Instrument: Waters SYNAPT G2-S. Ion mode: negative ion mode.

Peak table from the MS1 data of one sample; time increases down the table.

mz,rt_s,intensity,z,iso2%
232.976,798,2.5e3,-,-
367.011,798,2.5e3,-,-
201.497,798,2.3e3,-,-
335.022,798,2.2e3,-,-
377.067,798,2.1e3,-,-
428.957,798,2.0e3,-,-
121.029,798,1.8e3,-,-
222.981,798,1.8e3,-,-
252.042,798,1.7e3,-,-
352.023,798,1.7e3,-,-
343.025,798,1.6e3,-,-
450.938,798,1.6e3,-,-
466.912,798,1.5e3,-,-
432.988,798,1.4e3,-,-
253.050,798,1.3e3,-,-
176.013,798,1.3e3,-,-
280.973,798,1.2e3,-,-
479.007,798,1.2e3,-,-
393.062,798,1.2e3,-,-
450.917,798,1.2e3,-,-
224.002,798,1.2e3,-,-
436.959,798,1.2e3,-,-
223.000,798,1.2e3,-,-
500.990,798,1.1e3,-,-
168.015,798,9.7e2,-,-
230.995,798,9.6e2,-,-
358.998,798,8.8e2,-,-
241.086,798,8.5e2,-,-
204.981,798,7.9e2,-,-
144.923,798,7.7e2,-,-
484.921,798,7.7e2,-,-
434.943,798,7.4e2,-,-
206.976,798,6.1e2,-,-
248.973,798,5.8e2,-,-
244.004,798,4.4e2,-,-
306.918,799,5.6e2,-,-
571.285,800,1.1e3,-,-
595.284,800,8.0e2,-,-
599.313,800,4.2e2,-,-
319.888,802,1.0e3,-,-
102.971,802,3.9e2,-,-
955.437,803,9.9e2,1,-
500.223,803,6.3e2,2,-
258.991,806,9.3e2,-,-
955.448,806,7.1e2,-,-
310.858,807,8.7e2,-,-
200.985,807,7.4e2,-,-
164.927,807,5.7e2,-,-
232.976,807,5.3e2,-,-
555.038,807,4.3e2,-,-
388.868,807,2.9e2,-,-
121.030,809,5.9e2,-,-
321.042,810,1.7e3,1,-
320.035,810,1.1e3,-,-
215.002,810,6.1e2,-,-
231.014,810,4.5e2,-,-
484.788,810,4.0e2,-,-
166.000,810,4.0e2,-,-
349.002,810,3.9e2,-,-
207.994,811,1.9e3,-,-
422.979,811,1.4e3,-,-
160.842,811,7.7e2,-,-
162.839,811,7.3e2,-,-
160.019,811,7.3e2,-,-
205.978,811,5.8e2,-,-
199.007,811,4.4e2,-,-
337.037,811,4.4e2,-,-
500.924,811,3.9e2,-,-
208.993,811,3.7e2,-,-
138.907,811,3.2e2,-,-
200.996,812,1.3e3,-,-
180.900,812,1.3e3,-,-
215.991,812,9.0e2,-,-
466.813,812,6.6e2,-,-
326.828,812,5.9e2,-,-
136.910,812,5.7e2,-,-
173.997,812,5.6e2,-,-
170.871,812,5.1e2,-,-
182.897,812,4.7e2,-,-
172.867,812,4.5e2,-,-
189.932,812,3.5e2,-,-
126.881,812,3.4e2,-,-
184.877,812,3.3e2,-,-
332.785,812,3.2e2,-,-
213.975,813,6.5e2,-,-
554.715,813,6.5e2,-,-
482.786,813,6.1e2,-,-
186.856,813,5.0e2,-,-
555.043,813,3.5e2,-,-
228.009,813,3.5e2,-,-
336.858,814,4.5e3,1,19
320.885,814,2.8e3,1,-
102.949,814,1.8e3,-,-
340.834,814,1.6e3,1,-
411.976,814,1.5e3,1,-
298.825,814,9.5e2,-,-
262.858,814,9.4e2,-,-
294.830,814,6.8e2,-,-
303.861,814,6.7e2,-,-
335.861,814,6.6e2,-,-
276.896,814,6.3e2,-,-
408.786,814,5.5e2,-,-
334.862,814,5.4e2,-,-
340.854,814,4.6e2,-,-
324.861,814,4.1e2,-,-
258.916,814,3.6e2,-,-
146.939,815,3.6e3,1,-
152.895,815,3.0e3,-,-
342.814,815,1.7e3,-,-
150.915,815,1.1e3,-,-
240.910,815,6.9e2,-,-
166.910,815,5.1e2,-,-
292.868,815,4.6e2,-,-
560.672,815,4.5e2,-,-
308.863,815,4.4e2,-,-
218.868,815,4.4e2,-,-
476.774,815,4.3e2,-,-
408.821,815,4.3e2,-,-
188.933,815,4.0e2,-,-
187.942,815,4.0e2,-,-
196.920,815,3.9e2,-,-
180.973,815,3.7e2,-,-
486.763,815,3.5e2,-,-
346.791,815,3.0e2,-,-
478.790,815,3.0e2,-,-
194.905,816,1.7e3,-,-
326.841,816,1.0e3,-,-
196.885,817,2.2e3,-,-
282.852,817,5.3e2,-,-
410.800,817,4.0e2,-,-
148.900,817,3.9e2,-,-
344.812,817,3.4e2,-,-
217.860,817,3.3e2,-,-
191.928,817,3.1e2,-,-
154.895,818,5.1e2,-,-
343.914,818,3.4e2,-,-
307.855,819,8.8e2,-,-
263.866,819,6.0e2,-,-
264.871,822,5.9e2,-,-
101.941,822,5.2e2,-,-
170.889,822,4.1e2,-,-
310.869,822,3.0e2,-,-
352.853,823,3.6e2,-,-
150.900,823,3.5e2,-,-
332.857,823,3.0e2,-,-
145.931,824,1.9e3,-,-
168.890,824,1.4e3,-,-
243.879,824,3.1e2,-,-
239.903,825,8.1e2,-,-
248.846,826,1.0e3,-,-
235.926,826,7.6e2,-,-
309.869,826,3.9e2,-,-
153.903,826,3.6e2,-,-
207.931,827,4.0e2,-,-
400.786,827,3.7e2,-,-
270.828,828,1.6e3,-,-
241.882,829,1.7e3,1,6
195.913,829,4.6e2,-,-
358.808,829,3.3e2,-,-
197.892,830,8.3e2,-,-
133.931,830,3.1e2,-,-
330.838,831,5.5e2,-,-
390.777,833,3.9e2,-,-
272.827,835,4.7e2,-,-
213.887,835,3.7e2,-,-
377.795,835,3.4e2,-,-
338.815,835,3.3e2,-,-
245.859,836,1.2e3,-,-
346.812,836,5.1e2,-,-
151.887,836,4.6e2,-,-
371.838,836,3.2e2,-,-
186.929,837,6.0e2,-,-
332.796,838,4.6e2,1,-
136.923,838,3.7e2,-,-
249.835,838,3.4e2,-,-
271.836,839,3.0e2,-,-
330.841,842,7.5e2,-,-
368.794,842,4.2e2,-,-
287.830,842,3.4e2,-,-
345.805,842,3.1e2,-,-
247.838,843,2.9e3,-,-
315.825,843,9.7e2,-,-
367.787,843,6.3e2,-,-
278.879,847,9.1e2,-,-
346.814,849,3.7e2,-,-
218.905,850,3.7e2,-,-
276.847,850,3.2e2,-,-
374.805,851,3.8e2,-,-
389.768,853,6.9e2,-,-
352.822,854,6.2e2,-,-
336.857,854,4.4e2,-,-
358.838,857,3.4e2,-,-
365.807,858,5.3e2,-,-
136.923,860,3.9e2,-,-
309.869,861,3.1e2,-,-
235.923,862,3.9e2,-,-
374.805,869,4.4e2,-,-
336.859,873,3.7e2,-,-
315.826,876,6.7e2,-,-
389.771,876,4.4e2,-,-
389.767,880,4.3e2,-,-
221.842,886,6.1e2,-,-
